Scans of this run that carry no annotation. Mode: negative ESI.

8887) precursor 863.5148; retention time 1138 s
61.0088 <73>, 74.9632 <27>, 213.0145 <100>, 360.2599 <31>, 373.3805 <33>, 706.4634 <49>, 850.9897 <31>

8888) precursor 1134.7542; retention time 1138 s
87.0793 <83>, 114.0438 <78>, 199.8140 <79>, 492.4774 <82>, 566.0765 <81>, 914.7512 <100>

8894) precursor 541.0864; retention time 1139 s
60.9207 <25>, 125.9269 <11>, 195.0225 <11>, 213.0135 <67>, 215.0927 <86>, 295.7268 <15>, 314.2047 <13>, 409.3188 <13>, 497.0952 <100>

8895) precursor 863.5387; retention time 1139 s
129.0092 <36>, 213.0139 <63>, 218.9483 <100>, 390.0681 <36>, 706.7961 <36>, 763.1840 <41>, 796.7146 <40>

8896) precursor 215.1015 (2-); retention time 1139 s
52.6442 <24>, 60.6542 <28>, 61.5726 <27>, 86.3628 <26>, 110.8650 <30>, 122.8932 <80>, 125.8724 <100>, 128.9950 <23>, 157.8626 <44>, 166.9924 <39>, 186.8977 <91>, 194.9870 <83>, 218.9447 <59>

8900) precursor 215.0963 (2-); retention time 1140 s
60.7213 <38>, 84.2564 <21>, 86.2206 <26>, 109.5562 <22>, 115.8071 <23>, 122.8934 <57>, 125.8721 <100>, 131.6870 <27>, 157.8620 <32>, 166.9924 <48>, 186.8970 <70>, 194.9868 <76>, 217.1535 <47>, 217.1782 <46>, 226.5327 <23>

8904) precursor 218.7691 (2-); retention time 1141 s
53.6104 <32>, 60.6544 <40>, 69.4360 <25>, 75.5648 <27>, 89.0235 <36>, 90.3680 <31>, 91.4734 <28>, 91.9599 <27>, 96.7594 <31>, 115.0028 <29>, 132.9912 <39>, 139.0261 <28>, 160.4167 <30>, 170.9885 <30>, 181.3721 <31>, 190.9875 <47>, 198.9817 <100>, 199.0000 <37>, 212.4475 <30>

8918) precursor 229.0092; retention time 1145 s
229.0091 <100>

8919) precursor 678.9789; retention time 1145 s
134.8327 <19>, 166.9920 <100>, 167.1529 <18>, 170.1304 <17>, 301.3723 <22>, 394.6789 <20>

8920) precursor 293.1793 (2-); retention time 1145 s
60.7140 <3>, 67.8224 <3>, 75.0915 <3>, 96.9589 <52>, 110.4085 <3>, 128.0322 <3>, 193.1600 <4>, 217.3045 <11>, 229.0274 <6>, 252.9866 <4>, 293.1794 <100>

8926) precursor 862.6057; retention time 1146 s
61.0022 <61>, 61.0054 <66>, 104.1057 <47>, 117.0748 <41>, 159.0313 <42>, 179.9941 <40>, 213.0149 <100>, 390.2671 <42>, 468.2482 <34>, 703.5818 <43>, 779.8046 <46>

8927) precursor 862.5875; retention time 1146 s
77.0091 <62>, 206.1232 <63>, 211.9020 <69>, 213.0142 <100>

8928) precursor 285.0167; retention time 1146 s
117.0777 <9>, 244.9840 <20>, 257.0212 <100>, 264.9893 <13>

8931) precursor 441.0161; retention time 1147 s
78.9793 <6>, 79.9929 <6>, 203.8956 <6>, 244.9565 <6>, 293.2209 <6>, 302.2325 <8>, 313.2956 <7>, 320.3013 <6>, 441.0161 <100>

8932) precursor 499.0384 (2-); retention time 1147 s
59.6569 <12>, 60.6555 <17>, 119.8776 <13>, 124.9533 <13>, 149.0818 <14>, 156.8867 <13>, 203.4982 <14>, 218.7175 <17>, 218.9213 <20>, 218.9424 <29>, 297.7653 <15>, 358.3057 <16>, 453.0293 <100>

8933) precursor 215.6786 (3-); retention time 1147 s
80.3552 <15>, 99.0060 <14>, 122.8934 <22>, 125.8723 <100>, 157.8627 <35>, 194.9877 <21>, 218.9159 <41>, 248.3873 <19>, 283.1235 <17>, 290.1613 <14>

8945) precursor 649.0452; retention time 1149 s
61.0019 <12>, 61.0051 <17>, 235.0123 <12>, 435.0188 <18>, 649.0436 <100>

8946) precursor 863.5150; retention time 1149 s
63.8976 <28>, 116.0709 <27>, 198.0305 <32>, 213.0135 <74>, 218.9346 <100>, 713.8075 <32>, 745.6569 <31>, 831.7342 <34>

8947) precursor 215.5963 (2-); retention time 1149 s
61.0056 <31>, 62.2455 <15>, 70.9745 <16>, 90.5907 <20>, 120.9260 <20>, 122.8928 <26>, 125.8725 <100>, 147.7014 <19>, 157.8623 <36>, 166.9919 <30>, 173.2472 <17>, 186.8973 <31>, 194.9866 <37>, 212.5019 <22>

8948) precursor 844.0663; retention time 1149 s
61.0030 <90>, 302.2342 <100>, 451.7250 <60>, 535.7442 <67>

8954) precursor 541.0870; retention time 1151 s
60.9203 <31>, 77.9681 <11>, 131.0734 <12>, 195.0235 <17>, 213.0152 <57>, 215.0835 <90>, 302.1884 <13>, 355.7010 <13>, 430.8332 <12>, 458.3417 <13>, 497.0953 <100>

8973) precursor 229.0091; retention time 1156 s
229.0090 <100>

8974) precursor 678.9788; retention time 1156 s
61.0013 <27>, 61.0047 <33>, 95.8758 <23>, 166.9916 <100>, 197.8361 <22>, 305.1721 <22>, 625.4434 <24>

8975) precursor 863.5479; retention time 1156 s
166.1774 <51>, 168.2197 <51>, 213.0145 <100>, 227.9144 <48>, 229.2074 <46>, 522.8224 <44>, 636.0046 <51>

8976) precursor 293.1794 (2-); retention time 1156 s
50.1853 <2>, 60.7104 <4>, 67.1794 <2>, 71.8115 <3>, 80.4327 <2>, 96.9590 <56>, 126.3404 <2>, 145.3111 <2>, 193.1591 <4>, 217.2905 <5>, 217.3154 <5>, 229.0278 <8>, 252.9876 <3>, 255.8776 <2>, 293.1794 <100>

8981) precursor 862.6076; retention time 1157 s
61.0026 <92>, 69.8880 <48>, 213.0151 <100>, 338.2804 <52>, 416.0751 <61>, 515.7850 <52>, 703.4993 <83>

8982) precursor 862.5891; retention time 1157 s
61.0010 <92>, 61.0039 <100>, 74.9544 <65>, 158.0027 <58>, 170.9823 <66>, 213.0162 <88>, 355.9839 <68>, 513.8902 <65>

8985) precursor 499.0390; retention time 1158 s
176.0217 <25>, 215.2690 <19>, 217.9765 <19>, 453.0340 <100>

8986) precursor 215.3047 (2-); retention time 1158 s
54.8626 <24>, 54.8661 <20>, 58.3042 <21>, 60.6541 <32>, 77.3097 <19>, 78.8679 <18>, 78.9183 <22>, 115.1158 <20>, 122.8936 <71>, 125.8725 <100>, 157.8630 <43>, 165.9340 <27>, 166.9924 <37>, 186.8976 <63>, 194.9882 <67>, 218.9321 <38>

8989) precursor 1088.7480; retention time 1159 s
101.0714 <29>, 128.1423 <25>, 143.1182 <48>, 154.8119 <26>, 155.0816 <45>, 182.1084 <29>, 186.1249 <37>, 197.1290 <100>, 256.2031 <38>, 388.3071 <32>

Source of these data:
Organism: Mus musculus
Mass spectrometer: Thermo Q Exactive HF-X Orbitrap
Sample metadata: genotype: wild type; extract: water/methanol/MTBE liquid-liquid partition; material: liver; strain: C57BL/6J; method: reversed phase C18 lipidomics, positive/negative switching; chromatography: Reversed phase; Acquity BEH C18 (100 x 2.1mm, 1.7um)
Project: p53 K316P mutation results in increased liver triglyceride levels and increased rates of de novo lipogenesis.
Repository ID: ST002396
